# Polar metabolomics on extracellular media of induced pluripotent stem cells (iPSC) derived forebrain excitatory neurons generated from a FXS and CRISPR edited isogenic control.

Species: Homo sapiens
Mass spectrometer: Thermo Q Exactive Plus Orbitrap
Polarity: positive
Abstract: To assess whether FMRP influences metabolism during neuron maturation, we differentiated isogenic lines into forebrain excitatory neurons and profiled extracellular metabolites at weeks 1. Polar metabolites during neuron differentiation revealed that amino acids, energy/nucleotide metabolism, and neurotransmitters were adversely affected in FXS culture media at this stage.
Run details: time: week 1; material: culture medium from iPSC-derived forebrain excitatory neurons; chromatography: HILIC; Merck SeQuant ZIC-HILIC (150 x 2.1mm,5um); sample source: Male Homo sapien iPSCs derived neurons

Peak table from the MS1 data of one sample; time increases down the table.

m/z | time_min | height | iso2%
172.133 | 2.39 | 1.1e5 | -
327.201 | 2.39 | 8.7e4 | -
171.138 | 2.39 | 4.2e4 | -
244.154 | 2.39 | 3.8e4 | -
280.121 | 2.42 | 3.3e5 | -
468.128 | 2.42 | 1.7e5 | -
245.186 | 2.42 | 1.6e5 | -
142.086 | 2.42 | 1.4e5 | -
365.207 | 2.42 | 1.4e5 | -
265.154 | 2.42 | 1.2e5 | -
282.137 | 2.42 | 1.2e5 | -
201.160 | 2.42 | 1.2e5 | -
212.164 | 2.42 | 6.0e4 | -
144.138 | 2.42 | 5.1e4 | -
254.175 | 2.42 | 4.7e4 | -
152.107 | 2.42 | 4.6e4 | -
110.072 | 2.44 | 4.6e5 | -
306.264 | 2.44 | 3.9e5 | -
193.134 | 2.44 | 3.3e5 | -
198.149 | 2.44 | 2.8e5 | -
283.175 | 2.44 | 2.6e5 | -
300.202 | 2.44 | 2.5e5 | -
460.159 | 2.44 | 1.9e5 | -
188.071 | 2.44 | 1.6e5 | -
302.196 | 2.44 | 1.5e5 | -
205.097 | 2.44 | 1.4e5 | -
265.129 | 2.44 | 1.2e5 | -
214.144 | 2.44 | 9.6e4 | -
188.128 | 2.44 | 9.3e4 | -
196.119 | 2.44 | 6.0e4 | -
170.118 | 2.44 | 5.2e4 | -
164.107 | 2.44 | 4.2e4 | -
172.170 | 2.44 | 3.7e4 | -
231.170 | 2.47 | 2.3e5 | -
222.112 | 2.47 | 1.5e5 | -
261.121 | 2.47 | 1.4e5 | -
284.197 | 2.47 | 1.2e5 | -
203.092 | 2.47 | 1.2e5 | -
256.175 | 2.47 | 1.2e5 | -
138.091 | 2.47 | 1.1e5 | -
